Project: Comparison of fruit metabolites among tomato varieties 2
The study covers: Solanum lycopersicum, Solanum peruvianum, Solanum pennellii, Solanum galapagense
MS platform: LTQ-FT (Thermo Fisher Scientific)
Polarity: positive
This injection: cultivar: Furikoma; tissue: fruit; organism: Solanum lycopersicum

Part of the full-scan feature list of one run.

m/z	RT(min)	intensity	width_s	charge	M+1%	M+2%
612.207	14.09	8.5e3	63	-	-	-
377.047	14.09	5.7e3	9	-	-	-
422.159	14.12	1.6e4	14	-	-	-
166.084	14.18	3.7e4	8	-	-	-
818.410	14.21	2.1e4	52	-	-	-
810.374	14.21	1.6e4	89	2	93	-
372.237	14.23	3.9e4	10	-	-	-
1139.644	14.23	1.1e4	13	-	-	-
609.258	14.26	2.3e4	10	-	-	-
208.110	14.26	1.7e4	11	-	-	-
142.097	14.37	2.5e4	8	-	-	-
249.206	14.37	2.3e4	7	-	-	-
266.162	14.42	3.4e4	5	-	-	-
198.185	14.42	1.5e4	23	-	-	-
379.038	14.45	4.9e4	21	-	-	-
377.041	14.51	6.0e4	21	-	-	-
142.097	14.51	3.0e4	18	-	-	-
475.238	14.54	2.2e4	7	-	-	-
544.261	14.57	3.6e4	9	-	-	-
475.240	14.60	5.4e4	7	-	-	-
249.206	14.60	2.9e4	16	-	-	-
266.232	14.60	2.6e4	27	-	-	-
551.351	14.60	1.1e4	26	-	-	-
811.374	14.60	5.3e3	30	-	-	-
812.417	14.63	8.3e3	25	-	-	-
171.076	14.63	6.3e3	20	-	-	-
294.264	14.69	1.9e4	34	-	-	-
195.088	14.69	1.3e4	32	-	-	-
540.604	14.69	8.7e3	38	-	-	-
445.104	14.72	1.8e4	10	-	-	-
198.185	14.76	1.5e4	19	-	-	-
207.159	14.76	1.3e4	76	-	-	-
143.118	14.76	1.1e4	55	-	-	-
224.186	14.76	1.1e4	27	-	-	-
984.355	14.79	4.7e4	8	-	-	-
251.139	14.79	3.8e4	9	-	-	-
249.206	14.79	2.9e4	34	-	-	-
541.281	14.79	1.4e4	46	-	-	-
353.144	14.79	8.9e3	11	-	-	-
1102.664	14.79	5.6e3	34	-	-	-
235.182	14.82	2.2e4	7	-	-	-
1124.680	14.82	6.2e3	50	-	-	-
343.105	14.85	4.2e4	7	-	-	-
376.042	14.85	2.5e4	31	-	-	-
607.265	14.85	6.0e3	24	-	-	-
377.041	14.88	5.7e4	20	-	-	-
360.132	14.88	1.4e4	8	-	-	-
609.241	14.88	5.5e3	55	-	-	-
266.232	14.94	2.6e4	15	-	-	-
195.088	14.94	1.0e4	17	-	-	-
308.134	15.00	2.4e4	7	-	-	-
469.353	15.00	2.2e4	138	-	-	-
381.035	15.00	1.8e4	68	-	-	-
336.165	15.00	1.2e4	5	-	-	-
391.284	15.00	9.9e3	63	-	-	-
1102.732	15.00	4.2e3	11	-	-	-
142.097	15.03	3.7e4	32	-	-	-
631.198	15.03	1.7e4	7	-	-	-
329.063	15.03	9.9e3	9	-	-	-
378.038	15.06	2.6e4	132	-	-	-
198.185	15.06	1.5e4	8	-	-	-
753.064	15.09	6.4e3	26	-	-	-
187.144	15.12	2.2e4	8	-	-	-
252.217	15.12	9.4e3	46	-	-	-
379.033	15.12	5.6e3	15	-	-	-
236.182	15.12	5.2e3	33	-	-	-
822.302	15.16	3.6e4	11	-	-	-
376.043	15.19	2.6e4	8	-	-	-
198.185	15.19	1.5e4	13	-	-	-
365.181	15.19	1.3e4	8	-	-	-
235.144	15.19	7.9e3	15	-	-	-
236.184	15.22	4.9e4	64	-	-	-
142.098	15.22	3.1e4	17	-	-	-
610.301	15.22	6.3e3	20	-	-	-
394.162	15.25	2.3e4	7	-	-	-
834.407	15.31	7.3e3	20	-	-	-
252.217	15.31	7.2e3	11	-	-	-
266.233	15.34	3.0e4	57	-	-	-
294.264	15.34	2.3e4	63	-	-	-
199.029	15.34	1.1e4	11	-	-	-
171.076	15.34	7.3e3	16	-	-	-
810.949	15.34	6.6e3	33	-	-	-
810.341	15.34	4.7e3	20	-	-	-
376.042	15.37	2.7e4	51	-	-	-
810.934	15.37	1.0e4	35	-	-	-
612.208	15.37	8.3e3	117	-	-	-
1118.678	15.37	4.7e3	20	-	-	-
249.206	15.40	2.9e4	18	-	-	-
353.144	15.40	1.1e4	7	-	-	-
1146.754	15.40	7.3e3	22	-	-	-
236.114	15.40	4.8e3	12	-	-	-
380.042	15.40	4.7e3	53	-	-	-
611.274	15.40	4.3e3	40	-	-	-
224.186	15.43	1.2e4	37	-	-	-
143.118	15.43	1.1e4	24	-	-	-
812.418	15.43	9.6e3	86	-	-	-
540.604	15.43	8.7e3	46	-	-	-
488.170	15.46	2.1e4	7	-	-	-
607.265	15.46	5.3e3	27	-	-	-
198.185	15.49	1.7e4	20	-	-	-
378.038	15.52	2.7e4	19	-	-	-
373.076	15.52	2.5e4	9	-	-	-
235.183	15.52	2.3e4	8	-	-	-
284.207	15.52	1.9e4	15	-	-	-
541.281	15.52	1.7e4	64	-	-	-
239.212	15.52	1.0e4	98	-	-	-
199.029	15.52	7.5e3	13	-	-	-
392.148	15.55	2.9e4	11	-	-	-
625.275	15.55	7.4e3	13	-	-	-
142.098	15.55	4.6e3	11	-	-	-
379.038	15.58	5.5e4	44	-	-	-
376.028	15.58	9.1e3	11	-	-	-
207.159	15.68	1.0e4	9	-	-	-
249.206	15.71	2.9e4	9	-	-	-
447.208	15.71	2.0e4	7	-	-	-
217.040	15.71	5.2e3	43	-	-	-
142.097	15.74	4.1e4	35	-	-	-
470.356	15.74	8.0e3	20	-	-	-
516.176	15.77	1.1e4	9	-	-	-
143.118	15.77	1.1e4	41	-	-	-
609.298	15.77	1.1e4	121	-	-	-
227.983	15.77	5.1e3	13	-	-	-
377.046	15.77	5.0e3	42	-	-	-
413.141	15.80	5.8e4	7	-	-	-
379.038	15.80	5.4e4	45	-	-	-
265.155	15.80	3.7e4	7	-	-	-
811.918	15.80	2.9e4	292	-	-	-
419.154	15.80	1.2e4	11	-	-	-
1124.682	15.80	6.6e3	17	-	-	-
207.159	15.83	1.1e4	11	-	-	-
503.146	15.86	2.4e4	7	-	-	-
380.028	15.86	1.6e4	30	-	-	-
224.186	15.86	1.1e4	15	-	-	-
308.000	15.89	1.0e4	13	-	-	-
199.029	15.89	9.0e3	42	-	-	-
415.197	15.89	7.7e3	20	-	-	-
380.041	15.89	5.8e3	19	-	-	-
309.998	15.92	1.3e4	120	-	-	-
551.853	15.96	7.6e3	15	-	-	-
541.273	15.96	7.5e3	20	-	-	-
252.217	15.99	1.1e4	35	-	-	-
819.414	15.99	7.8e3	24	-	-	-
379.042	15.99	6.0e3	20	-	-	-
378.045	15.99	5.1e3	22	-	-	-
609.240	15.99	4.5e3	17	-	-	-
540.946	16.02	4.2e4	119	-	-	-
224.186	16.02	1.1e4	24	-	-	-
217.040	16.02	5.3e3	11	-	-	-
810.447	16.02	5.1e3	19	-	-	-
652.272	16.05	5.9e4	7	-	-	-
235.182	16.05	2.5e4	9	-	-	-
198.185	16.05	1.5e4	26	-	-	-
1119.724	16.05	1.4e4	117	-	-	-
380.043	16.05	6.5e3	13	-	-	-
198.185	16.08	1.7e4	33	-	-	-
545.944	16.08	8.9e3	13	-	-	-
377.045	16.08	7.3e3	15	-	-	-
540.612	16.11	4.5e4	119	-	-	-
1123.675	16.11	1.0e4	50	-	-	-
469.353	16.14	2.2e4	26	-	-	-
517.155	16.17	2.6e4	6	-	-	-
382.029	16.17	1.4e4	96	-	-	-
811.380	16.17	5.6e3	47	-	-	-
381.035	16.20	2.1e4	81	-	-	-
1101.663	16.20	9.0e3	11	1	52	-
1146.753	16.20	6.3e3	15	-	-	-
610.302	16.20	4.4e3	15	-	-	-
142.097	16.23	4.3e4	11	-	-	-
378.039	16.23	2.4e4	35	-	-	-
343.102	16.23	1.2e4	11	-	-	-
470.357	16.23	7.3e3	11	-	-	-
378.042	16.23	7.3e3	13	-	-	-
1140.655	16.23	6.8e3	20	-	-	-
391.284	16.26	8.9e3	24	-	-	-
142.098	16.26	5.1e3	14	-	-	-
325.091	16.29	2.1e4	7	-	-	-
324.207	16.29	1.4e4	14	-	-	-
294.264	16.32	1.9e4	32	-	-	-
1335.137	16.35	3.7e4	7	3	131	-
453.294	16.35	3.0e4	6	-	-	-
142.097	16.38	4.5e4	15	-	-	-
818.912	16.38	1.9e4	7	-	-	-
610.210	16.38	1.6e4	17	-	-	-
1103.700	16.38	1.3e4	32	-	-	-
236.180	16.38	1.1e4	15	-	-	-
188.071	16.40	4.5e4	10	-	-	-
411.248	16.40	2.4e4	8	-	-	-
206.094	16.40	2.1e4	5	-	-	-
205.101	16.43	1.0e4	12	-	-	-
445.203	16.49	5.5e4	14	-	-	-
462.233	16.49	4.2e4	7	-	-	-
810.894	16.49	1.7e4	7	-	-	-
380.026	16.49	1.2e4	15	-	-	-
376.042	16.52	2.8e4	28	-	-	-
249.206	16.55	2.7e4	12	-	-	-
266.233	16.55	2.5e4	9	-	-	-
818.913	16.55	1.5e4	23	-	-	-
195.088	16.55	1.0e4	10	-	-	-
217.040	16.55	6.0e3	23	-	-	-
309.998	16.58	1.1e4	16	-	-	-
236.114	16.58	6.9e3	18	-	-	-
469.353	16.61	2.2e4	9	-	-	-
235.182	16.64	2.5e4	9	-	-	-
249.206	16.66	3.2e4	12	-	-	-
266.233	16.66	2.9e4	38	-	-	-
198.185	16.66	1.5e4	36	-	-	-
391.284	16.66	1.2e4	79	-	-	-
379.038	16.69	5.7e4	29	-	-	-
382.029	16.69	1.3e4	25	-	-	-
324.207	16.69	1.0e4	36	-	-	-
810.877	16.73	1.1e4	21	-	-	-
377.041	16.76	5.7e4	125	-	-	-
360.129	16.76	1.9e4	9	-	-	-
951.375	16.76	7.5e3	14	-	-	-
236.184	16.79	4.2e4	11	-	-	-
325.092	16.79	3.9e4	38	-	-	-
294.264	16.79	2.0e4	43	-	-	-
343.105	16.79	1.2e4	9	-	-	-
610.295	16.79	1.2e4	128	-	-	-
308.000	16.79	1.2e4	42	-	-	-
376.027	16.79	8.3e3	14	-	-	-
378.039	16.82	2.4e4	5	-	-	-
235.182	16.88	2.3e4	7	-	-	-
249.206	16.91	2.6e4	16	-	-	-
143.118	16.91	1.5e4	42	-	-	-
319.151	16.93	2.9e4	9	-	-	-
309.998	16.93	1.4e4	29	-	-	-
224.186	16.93	1.1e4	27	-	-	-
236.059	16.93	9.0e3	11	-	-	-
612.208	16.96	9.4e3	9	-	-	-
470.357	16.96	7.5e3	24	-	-	-
819.413	16.99	9.1e3	23	-	-	-
810.949	16.99	6.4e3	18	-	-	-
810.339	17.03	5.7e3	20	-	-	-
597.171	17.06	3.2e4	9	-	-	-
207.159	17.06	1.5e4	20	-	-	-
378.046	17.06	6.2e3	11	-	-	-
351.201	17.09	3.3e4	11	-	-	-
195.088	17.09	7.3e3	9	-	-	-
834.405	17.09	7.0e3	31	-	-	-
440.148	17.12	3.8e4	9	-	-	-
1124.680	17.12	1.2e4	47	-	-	-
382.029	17.12	1.2e4	30	-	-	-
810.447	17.12	7.1e3	27	-	-	-
556.148	17.15	5.0e4	9	-	-	-
549.254	17.15	4.6e4	8	-	-	-
236.184	17.15	4.5e4	41	-	-	-
381.036	17.15	2.0e4	81	-	-	-
220.100	17.15	1.2e4	22	-	-	-
199.029	17.15	1.1e4	15	-	-	-
142.097	17.18	5.0e4	57	-	-	-
295.129	17.18	2.3e4	7	-	-	-
198.185	17.18	1.5e4	9	-	-	-
812.420	17.18	1.1e4	27	-	-	-
540.604	17.18	8.6e3	27	3	94	-
551.853	17.18	6.9e3	13	-	-	-
325.092	17.21	3.2e4	13	-	-	-
360.129	17.21	1.1e4	13	-	-	-
376.160	17.21	1.0e4	9	-	-	-
951.376	17.21	8.4e3	9	-	-	-
236.181	17.21	5.7e3	18	-	-	-
379.038	17.24	6.0e4	39	-	-	-
541.281	17.24	1.5e4	52	-	-	-
625.275	17.24	5.0e3	13	-	-	-
344.228	17.27	2.0e4	11	-	-	-
294.264	17.27	1.8e4	21	-	-	-
388.159	17.27	8.6e3	16	-	-	-
235.182	17.30	2.5e4	7	-	-	-
198.185	17.30	1.2e4	10	-	-	-
1140.652	17.30	6.2e3	23	-	-	-
252.217	17.33	1.1e4	9	-	-	-
343.107	17.33	8.9e3	13	-	-	-
202.134	17.36	3.4e4	5	-	-	-
266.233	17.36	2.6e4	23	-	-	-
161.107	17.36	2.5e4	5	-	-	-
407.167	17.39	1.5e4	9	-	-	-
203.114	17.39	1.4e4	8	-	-	-
810.875	17.39	8.0e3	12	-	-	-
406.125	17.39	7.6e3	7	-	-	-
363.214	17.42	3.9e4	8	-	-	-
345.118	17.44	4.5e4	7	-	-	-
487.214	17.44	1.1e4	7	-	-	-
377.106	17.44	9.8e3	10	-	-	-
653.208	17.47	4.9e4	8	-	-	-
979.309	17.47	4.8e4	7	-	-	-
491.155	17.47	4.4e4	7	-	-	-
732.264	17.47	4.0e4	8	-	-	-
935.381	17.47	4.0e4	10	1	62	-
670.234	17.47	4.0e4	8	-	-	-
489.161	17.47	3.1e4	8	-	-	-
487.201	17.47	2.5e4	8	-	-	-
973.464	17.47	2.4e4	10	2	124	-
415.081	17.47	2.3e4	7	-	-	-
365.063	17.47	1.3e4	8	-	-	-
327.104	17.50	2.2e4	7	-	-	-
239.212	17.50	1.3e4	64	-	-	-
377.041	17.53	5.4e4	28	-	-	-
377.108	17.53	3.0e4	8	-	-	-
626.213	17.53	2.3e4	7	-	-	-
407.168	17.53	2.3e4	8	-	-	-
487.193	17.56	6.0e4	7	-	-	-
295.139	17.56	2.6e4	8	-	-	-
343.139	17.56	9.7e3	8	-	-	-
403.160	17.58	5.9e4	5	-	-	-
266.233	17.58	2.6e4	7	-	-	-
742.214	17.58	2.0e4	7	-	-	-
252.217	17.58	1.1e4	53	-	-	-
408.160	17.58	5.4e3	28	-	-	-
377.042	17.61	6.0e4	30	-	-	-
436.182	17.61	5.9e4	8	-	-	-
379.039	17.61	5.7e4	18	-	-	-
419.155	17.61	3.5e4	8	-	-	-
540.602	17.61	6.2e3	12	-	-	-
523.203	17.64	2.2e4	8	-	-	-
355.099	17.67	4.3e4	13	-	-	-
281.160	17.67	2.3e4	8	-	-	-
224.186	17.67	1.4e4	37	-	-	-
406.169	17.67	1.3e4	28	-	-	-
355.109	17.67	8.0e3	18	-	-	-
810.952	17.67	5.8e3	12	-	-	-
614.791	17.69	2.7e4	7	-	-	-
612.209	17.69	8.3e3	43	-	-	-
427.145	17.72	5.7e4	7	-	-	-
596.219	17.72	5.4e4	7	-	-	-
142.098	17.72	5.1e4	23	-	-	-
406.160	17.72	3.0e4	22	-	-	-
378.041	17.72	2.8e4	7	-	-	-
609.299	17.72	1.2e4	152	-	-	-
540.938	17.72	7.4e3	13	-	-	-
748.879	17.75	3.9e4	7	-	-	-
308.001	17.75	1.3e4	38	-	-	-
611.276	17.75	6.5e3	12	-	-	-
345.118	17.78	1.8e4	7	-	-	-
266.233	17.80	3.0e4	15	-	-	-
335.134	17.80	1.4e4	12	-	-	-
963.378	17.80	1.2e4	7	-	-	-
407.155	17.83	1.7e4	7	-	-	-
615.229	17.83	1.1e4	8	-	-	-
810.879	17.83	7.2e3	8	-	-	-
905.256	17.86	2.4e4	9	-	-	-
540.229	17.86	9.4e3	9	-	-	-
224.186	17.89	1.2e4	16	-	-	-
607.265	17.89	9.1e3	23	-	-	-
379.038	17.92	5.9e4	7	-	-	-
266.233	17.92	2.9e4	44	-	-	-
382.029	17.92	1.5e4	12	-	-	-
239.212	17.95	1.5e4	27	-	-	-
198.185	17.98	1.8e4	30	-	-	-
818.413	17.98	1.7e4	30	-	-	-
324.207	17.98	1.2e4	57	-	-	-
195.088	17.98	1.1e4	40	-	-	-
378.039	18.01	2.8e4	15	-	-	-
675.307	18.01	2.5e4	9	-	-	-
353.145	18.01	1.5e4	9	-	-	-
540.947	18.04	4.1e4	88	-	-	-
1343.012	18.04	2.7e4	8	-	-	-
354.176	18.04	1.6e4	9	-	-	-
361.149	18.10	2.3e4	11	-	-	-
294.264	18.10	1.8e4	95	-	-	-
523.202	18.10	1.5e4	8	-	-	-
812.421	18.10	7.2e3	26	-	-	-
810.952	18.10	4.9e3	22	-	-	-
533.767	18.13	1.8e4	5	-	-	-
457.155	18.13	1.6e4	13	-	-	-
540.612	18.16	4.9e4	153	-	-	-
609.291	18.16	3.5e4	154	-	-	-
379.039	18.19	5.6e4	21	-	-	-
309.998	18.19	1.6e4	49	-	-	-
811.437	18.19	5.7e3	19	-	-	-
142.098	18.29	5.8e4	37	-	-	-
610.273	18.32	3.0e4	161	-	-	-
811.383	18.32	5.6e3	21	-	-	-
308.001	18.35	1.4e4	79	-	-	-
614.802	18.38	5.3e4	8	-	-	-
236.185	18.38	4.8e4	13	-	-	-
772.449	18.38	4.7e4	8	-	-	-
337.149	18.38	1.7e4	7	-	-	-
810.883	18.38	1.2e4	21	-	-	-
1140.656	18.38	9.3e3	42	-	-	-
236.114	18.38	7.8e3	48	-	-	-
1124.682	18.41	7.2e3	29	-	-	-
198.185	18.45	1.4e4	36	-	-	-
810.936	18.45	1.4e4	67	-	-	-
381.036	18.48	2.4e4	31	-	-	-
625.278	18.48	8.3e3	16	-	-	-
628.407	18.51	5.3e4	8	-	-	-
457.156	18.51	5.0e4	12	-	-	-
143.118	18.51	1.2e4	38	-	-	-
609.240	18.51	7.2e3	61	-	-	-
355.103	18.58	5.7e4	6	-	-	-
207.159	18.58	1.3e4	29	-	-	-
379.039	18.65	5.9e4	21	-	-	-
642.278	18.65	5.1e4	7	-	-	-
437.202	18.65	2.5e4	7	-	-	-
195.088	18.68	1.1e4	48	-	-	-
810.449	18.68	6.8e3	12	-	-	-
541.616	18.68	5.4e3	15	-	-	-
1055.425	18.71	3.9e4	6	1	57	-
1118.725	18.71	2.2e4	27	1	82	-
464.170	18.71	1.5e4	7	-	-	-
